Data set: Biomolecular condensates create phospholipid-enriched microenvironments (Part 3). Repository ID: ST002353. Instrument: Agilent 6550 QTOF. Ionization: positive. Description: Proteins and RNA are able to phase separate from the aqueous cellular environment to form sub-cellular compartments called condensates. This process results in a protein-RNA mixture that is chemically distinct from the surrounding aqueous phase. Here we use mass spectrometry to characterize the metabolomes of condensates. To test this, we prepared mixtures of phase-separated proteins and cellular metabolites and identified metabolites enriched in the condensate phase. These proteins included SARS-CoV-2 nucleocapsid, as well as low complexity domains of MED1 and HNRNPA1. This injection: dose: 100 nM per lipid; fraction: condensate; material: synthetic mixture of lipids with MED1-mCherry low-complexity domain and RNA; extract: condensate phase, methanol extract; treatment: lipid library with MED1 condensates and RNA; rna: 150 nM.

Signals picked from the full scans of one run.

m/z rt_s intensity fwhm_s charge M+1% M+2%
547.473 141 8.1e3 5 - - -
374.377 141 8.0e3 11 - - -
317.057 142 4.5e4 17 - - -
318.315 142 2.2e4 14 - - -
876.659 142 2.0e4 18 1 49 -
234.186 142 1.7e4 9 - - -
778.568 142 1.2e4 8 - - -
152.107 142 9.2e3 16 - - -
378.239 143 4.5e4 6 - - -
290.284 143 3.2e4 13 - - -
270.165 143 8.9e3 8 - - -
744.581 144 1.9e4 20 - - -
262.253 145 4.2e4 9 - - -
326.378 145 3.8e4 5 - - -
196.169 145 3.7e4 17 - - -
503.457 145 1.5e4 4 - - -
519.488 145 1.5e4 4 - - -
234.222 146 4.8e4 7 - - -
360.362 146 3.0e4 5 - - -
368.389 146 2.3e4 4 - - -
298.347 146 2.1e4 4 - - -
208.135 146 2.0e4 30 - - -
198.149 146 1.7e4 21 - - -
332.331 147 4.7e4 5 - - -
170.118 147 3.9e4 19 - - -
206.191 147 3.1e4 5 - - -
340.357 147 3.0e4 5 - - -
368.255 147 2.9e4 50 - - -
292.226 147 2.8e4 6 - - -
250.144 148 4.9e4 4 - - -
312.326 148 3.8e4 5 - - -
313.142 148 3.6e4 17 - - -
192.175 148 2.8e4 4 - - -
284.295 149 4.1e4 6 - - -
312.212 149 2.8e4 38 - - -
219.138 150 4.2e4 53 - - -
123.055 150 3.6e4 20 - - -
504.870 150 2.0e4 10 - - -
264.196 150 1.9e4 36 - - -
948.719 151 2.6e4 13 - - -
848.630 151 1.7e4 5 - - -
816.641 153 3.1e4 17 - - -
254.175 153 2.9e4 31 - - -
526.884 153 2.6e4 11 - - -
788.608 153 2.2e4 24 - - -
920.683 153 2.1e4 4 - - -
557.411 153 2.1e4 7 - - -
206.103 154 4.6e4 16 - - -
288.181 154 3.7e4 27 - - -
111.053 154 2.2e4 4 - - -
151.096 156 3.6e4 14 - - -
277.251 156 2.1e4 21 - - -
257.176 156 2.0e4 8 - - -
674.504 158 3.8e4 19 - - -
263.234 158 2.3e4 21 - - -
114.055 158 2.2e4 11 - - -
243.159 158 1.9e4 11 - - -
313.273 158 1.9e4 4 - - -
225.149 159 4.5e4 26 - - -
291.265 159 2.9e4 25 - - -
279.161 159 2.3e4 23 - - -
236.098 159 2.2e4 16 - - -
432.239 159 1.9e4 9 - - -
283.263 159 1.9e4 9 - - -
760.578 160 3.5e4 22 - - -
213.185 160 2.5e4 19 - - -
164.038 161 4.0e4 12 - - -
223.206 161 3.9e4 24 - - -
236.165 161 2.2e4 15 - - -
660.490 161 2.0e4 8 - - -
100.039 162 3.8e4 13 - - -
821.603 162 2.2e4 14 - - -
307.202 162 2.0e4 17 - - -
143.082 163 4.2e4 21 - - -
209.154 163 2.9e4 28 - - -
747.566 164 2.6e4 18 - - -
177.092 165 2.1e4 10 - - -
129.066 166 3.7e4 25 - - -
192.088 166 2.4e4 9 - - -
860.668 167 4.3e4 20 1 50 -
174.077 167 2.9e4 7 - - -
247.093 168 4.7e4 22 - - -
260.166 168 4.2e4 60 - - -
351.227 168 2.5e4 16 - - -
217.105 169 3.0e4 6 - - -
218.104 169 2.9e4 12 - - -
992.745 169 2.2e4 9 - - -
170.118 170 2.9e4 11 - - -
212.152 170 2.7e4 4 - - -
89.070 170 2.3e4 13 - - -
190.092 170 2.2e4 12 - - -
901.238 170 1.9e4 31 - - -
718.538 173 4.1e4 87 - - -
832.637 173 2.5e4 14 - - -
209.168 175 2.3e4 30 - - -
279.219 175 1.8e4 19 - - -
89.073 176 2.7e4 152 - - -
227.212 177 2.1e4 26 - - -
307.213 177 1.9e4 36 - - -
263.244 177 1.9e4 20 - - -
704.522 177 1.9e4 8 - - -
269.223 178 2.0e4 16 - - -
804.607 180 3.6e4 23 1 48 -
223.217 184 4.2e4 30 - - -
236.108 184 2.1e4 24 - - -
904.694 185 4.5e4 23 1 55 -
933.191 186 2.2e4 4 - - -
241.227 188 2.2e4 32 - - -
177.099 189 2.5e4 31 - - -
122.107 189 2.2e4 31 - - -
876.664 193 2.4e4 16 - - -
762.562 194 1.9e4 12 - - -
245.124 197 3.8e4 15 - - -
744.556 202 3.8e4 70 - - -
268.113 203 3.6e4 15 - - -
848.632 203 2.9e4 22 - - -
220.181 204 4.5e4 32 - - -
834.617 206 4.2e4 37 1 46 -
250.138 207 4.4e4 16 - - -
241.221 207 1.9e4 7 - - -
238.150 207 1.8e4 12 - - -
948.719 208 4.4e4 26 - - -
223.211 208 3.6e4 6 - - -
745.560 210 1.9e4 15 - - -
949.722 211 2.3e4 15 - - -
717.528 215 2.1e4 36 - - -
307.205 215 2.0e4 9 - - -
209.160 216 2.3e4 26 - - -
920.688 216 2.2e4 14 - - -
691.511 216 2.0e4 21 - - -
170.124 217 3.5e4 67 - - -
149.025 219 1.9e4 11 - - -
982.597 219 1.9e4 10 - - -
220.171 226 4.7e4 95 - - -
190.093 228 2.9e4 166 - - -
127.016 230 2.6e4 10 - - -
892.657 231 2.2e4 12 - - -
305.158 232 4.7e4 20 - - -
878.642 234 2.9e4 36 - - -
307.202 238 1.7e4 9 - - -
992.746 240 3.4e4 31 1 63 -
122.096 241 2.2e4 10 - - -
247.128 242 2.2e4 9 - - -
209.118 245 2.9e4 219 - - -
227.199 249 2.1e4 6 - - -
177.089 250 2.1e4 50 - - -
964.714 250 1.9e4 10 - - -
149.023 251 2.0e4 14 - - -
296.107 256 3.9e4 314 - - -
129.067 262 4.3e4 247 - - -
922.668 271 1.9e4 9 - - -
353.233 275 1.8e4 6 - - -
349.184 276 2.1e4 4 - - -
1036.772 277 3.1e4 28 - - -
291.264 282 2.0e4 57 - - -
909.655 283 2.4e4 23 - - -
122.096 284 1.9e4 12 - - -
177.088 285 2.2e4 27 - - -
236.097 288 2.3e4 114 - - -
209.157 291 2.1e4 76 - - -
291.262 296 2.0e4 20 - - -
307.202 296 1.9e4 13 - - -
307.202 307 1.8e4 7 - - -
215.103 309 2.4e4 11 - - -
549.417 315 2.6e4 19 - - -
1080.798 316 3.5e4 24 1 61 -
371.228 320 3.9e4 18 - - -
368.255 320 2.0e4 34 - - -
730.538 320 2.0e4 12 - - -
1010.628 321 1.8e4 11 - - -
485.357 325 1.8e4 5 - - -
952.678 326 4.5e4 27 1 54 -
982.598 328 3.1e4 19 - - -
704.523 328 3.0e4 17 - - -
1052.767 328 2.0e4 8 - - -
122.096 329 2.1e4 13 - - -
1124.824 347 4.3e4 14 1 63 -
507.370 353 3.7e4 13 2 57 -
557.415 356 3.1e4 9 - - -
295.196 356 2.4e4 9 - - -
1096.793 356 2.1e4 5 - - -
1168.849 370 3.4e4 12 1 67 -
190.091 373 1.8e4 10 - - -
529.383 378 4.7e4 15 2 66 -
1040.730 378 3.7e4 13 1 56 -
579.428 379 4.2e4 13 2 63 -
429.370 382 3.1e4 11 - - -
266.213 386 4.7e4 242 - - -
208.170 386 3.0e4 175 - - -
1212.876 392 2.8e4 9 - - -
921.244 393 3.3e4 28 - - -
601.441 400 4.7e4 14 2 67 -
1084.756 400 2.9e4 9 - - -
312.192 402 1.7e4 8 - - -
587.426 409 2.1e4 6 - - -
368.255 410 1.9e4 66 - - -
302.197 410 1.8e4 16 - - -
623.454 420 4.4e4 13 2 72 -
1128.782 420 2.3e4 6 - - -
249.108 422 3.6e4 47 - - -
173.092 426 2.1e4 90 - - -
609.439 427 2.3e4 7 - - -
901.238 429 3.4e4 24 - - -
609.146 431 3.5e4 22 - - -
188.072 434 2.8e4 9 - - -
205.097 434 2.6e4 6 - - -
209.110 436 3.9e4 14 - - -
231.084 436 2.1e4 7 - - -
275.175 438 2.9e4 54 - - -
274.274 440 1.7e4 14 - - -
331.259 441 2.6e4 10 - - -
631.452 445 2.8e4 9 2 67 -
368.254 445 1.6e4 7 - - -
120.081 448 3.6e4 9 - - -
458.254 448 2.7e4 9 - - -
282.207 449 3.3e4 38 - - -
130.159 451 2.4e4 42 - - -
236.096 452 3.9e4 38 - - -
667.480 454 4.6e4 12 2 73 -
165.055 458 2.3e4 10 - - -
653.464 462 2.8e4 11 2 74 -
331.054 465 2.4e4 66 - - -
190.090 467 2.2e4 90 - - -
689.493 470 3.7e4 12 2 78 -
148.097 471 2.2e4 7 - - -
629.153 473 3.1e4 74 - - -
176.095 473 1.3e4 4 - - -
259.130 474 2.0e4 8 - - -
323.136 475 1.4e4 11 - - -
188.075 476 1.1e4 6 - - -
442.282 477 4.7e4 9 - - -
456.296 477 3.9e4 10 - - -
441.297 477 2.1e4 7 - - -
675.477 478 3.0e4 13 2 69 -
138.091 479 3.2e4 117 - - -
236.166 479 1.6e4 21 - - -
139.122 480 1.9e4 40 - - -
185.161 480 1.3e4 20 - - -
254.175 480 1.2e4 7 - - -
437.252 481 1.4e4 4 - - -
368.254 481 1.2e4 11 - - -
393.057 482 1.3e4 34 - - -
125.107 483 2.2e4 45 - - -
711.506 485 3.1e4 10 2 65 -
301.141 485 2.7e4 8 - - -
230.064 488 4.6e4 22 - - -
144.066 488 2.3e4 22 - - -
133.105 489 1.6e4 7 - - -
226.180 489 1.2e4 8 - - -
368.254 489 1.2e4 19 - - -
442.281 490 4.8e4 9 1 28 -
408.275 490 3.9e4 12 1 28 -
456.296 490 3.8e4 9 1 33 -
425.283 490 3.3e4 33 1 36 -
441.296 490 2.1e4 7 - - -
747.535 493 3.4e4 12 2 86 -
250.144 493 1.2e4 21 - - -
697.491 495 2.4e4 12 2 76 -
657.367 495 1.4e4 10 - - -
240.232 497 4.4e4 10 - - -
215.129 497 1.0e4 10 - - -
337.062 498 9.7e3 6 - - -
252.121 498 9.3e3 7 - - -
309.172 499 2.6e4 66 - - -
335.231 499 1.2e4 70 - - -
168.102 501 1.7e4 83 - - -
276.195 501 1.2e4 11 - - -
229.119 501 1.1e4 5 - - -
177.087 502 4.5e4 84 - - -
332.184 502 3.9e4 26 - - -
297.155 502 3.0e4 10 - - -
153.063 502 1.9e4 69 - - -
733.520 502 1.8e4 11 2 80 -
122.095 502 1.8e4 79 - - -
167.080 502 1.7e4 34 - - -
376.211 502 1.5e4 12 - - -
307.200 502 1.3e4 51 - - -
338.233 502 1.3e4 76 - - -
281.138 502 1.1e4 5 - - -
224.165 502 9.9e3 7 - - -
359.184 503 1.5e4 12 - - -
324.216 503 1.2e4 75 - - -
313.236 504 1.6e4 81 - - -
188.090 504 1.4e4 66 - - -
200.053 504 1.3e4 7 - - -
299.222 504 1.0e4 13 - - -
176.105 504 9.8e3 4 - - -
214.033 505 2.6e4 7 - - -
327.252 505 1.1e4 13 - - -
391.019 506 3.0e4 32 - - -
192.051 507 3.7e4 12 - - -
812.547 508 4.9e4 12 1 46 -
769.548 508 2.4e4 14 2 80 -
146.045 508 1.3e4 9 - - -
271.184 509 1.8e4 12 - - -
719.504 511 2.4e4 11 2 67 -
492.347 511 1.2e4 4 - - -
346.010 511 1.2e4 37 - - -
215.128 512 1.1e4 50 - - -
249.109 513 4.1e4 19 - - -
173.056 513 2.7e4 14 - - -
420.332 513 2.6e4 127 - - -
415.212 513 2.2e4 104 - - -
171.140 513 1.4e4 66 - - -
275.237 513 1.0e4 31 - - -
241.181 514 1.7e4 79 - - -
195.138 514 1.3e4 58 - - -
276.191 514 1.3e4 11 - - -
243.160 514 1.1e4 47 - - -
261.242 514 1.1e4 23 - - -
208.154 515 3.4e4 6 - - -
209.154 515 3.1e4 123 - - -
208.166 515 2.6e4 8 - - -
208.124 515 1.5e4 15 - - -
299.258 515 1.3e4 63 - - -
116.107 516 3.0e4 54 - - -
263.235 516 3.0e4 109 - - -
254.175 516 1.6e4 71 - - -
370.256 516 1.3e4 72 - - -
239.126 516 1.3e4 32 - - -
368.254 516 1.1e4 49 - - -
222.120 517 2.5e4 96 - - -
277.251 517 2.2e4 83 - - -
249.221 517 1.9e4 91 - - -
265.253 517 1.6e4 69 - - -
755.533 517 1.4e4 11 2 83 -
793.632 517 1.4e4 47 - - -
297.278 517 1.3e4 70 - - -
228.232 517 1.2e4 47 - - -
256.263 517 1.2e4 46 - - -
125.106 517 1.2e4 23 - - -
663.454 517 8.3e3 43 - - -
774.590 518 3.6e4 96 1 32 -
307.300 518 2.4e4 81 - - -
219.173 518 1.6e4 72 - - -
271.227 518 1.2e4 62 - - -
227.128 518 8.4e3 10 - - -
442.281 519 4.7e4 9 1 28 -
394.260 519 4.5e4 9 1 32 -
72.080 519 3.4e4 10 - - -
338.342 519 2.8e4 72 - - -
89.070 519 2.2e4 105 - - -
371.317 519 1.3e4 34 - - -
257.211 519 1.3e4 44 - - -
357.241 519 1.2e4 13 - - -
532.291 519 1.2e4 7 - - -
181.122 519 1.0e4 47 - - -
273.179 519 9.9e3 46 - - -
253.215 519 8.9e3 41 - - -
256.192 519 8.6e3 40 - - -
355.319 519 8.0e3 40 - - -
296.201 519 7.8e3 16 - - -
269.247 520 2.1e4 94 - - -
427.282 520 2.0e4 8 - - -
342.227 520 1.8e4 78 - - -
271.191 520 1.4e4 41 - - -
250.987 520 1.3e4 36 - - -
259.198 520 9.9e3 25 - - -
313.146 520 9.1e3 23 - - -
164.000 520 8.5e3 7 - - -
238.180 520 8.5e3 19 - - -
292.272 520 8.5e3 39 - - -
330.267 520 8.1e3 23 - - -
232.154 520 8.0e3 39 - - -
355.286 520 7.6e3 38 - - -
292.191 521 3.2e4 86 - - -
279.160 521 2.9e4 115 - - -
792.629 521 2.2e4 63 - - -
335.331 521 2.2e4 87 - - -
227.163 521 2.1e4 92 - - -
196.170 521 2.0e4 77 - - -
391.284 521 1.6e4 72 - - -
210.118 521 1.5e4 55 - - -
553.252 521 1.3e4 9 - - -
185.154 521 1.1e4 67 - - -
284.295 521 1.1e4 43 - - -
167.107 521 1.1e4 46 - - -
327.289 521 1.0e4 44 - - -
426.288 521 9.8e3 43 - - -
64.015 521 9.8e3 42 - - -
386.254 521 8.9e3 42 - - -
372.240 521 8.7e3 42 - - -
86.006 521 8.6e3 7 - - -
172.097 521 8.1e3 38 - - -
299.161 521 8.0e3 11 - - -
239.199 521 8.0e3 39 - - -
251.132 521 7.4e3 9 - - -
392.286 521 7.2e3 39 - - -
302.234 521 7.0e3 6 - - -
353.233 522 2.0e4 98 - - -
269.211 522 1.9e4 86 - - -
213.149 522 1.4e4 68 - - -
285.242 522 1.4e4 74 - - -
282.279 522 1.2e4 46 - - -
200.129 522 1.1e4 48 - - -
259.158 522 1.0e4 21 - - -
265.215 522 8.0e3 38 - - -
376.217 522 7.1e3 4 - - -
206.079 523 1.9e4 44 - - -
297.241 523 1.6e4 78 - - -
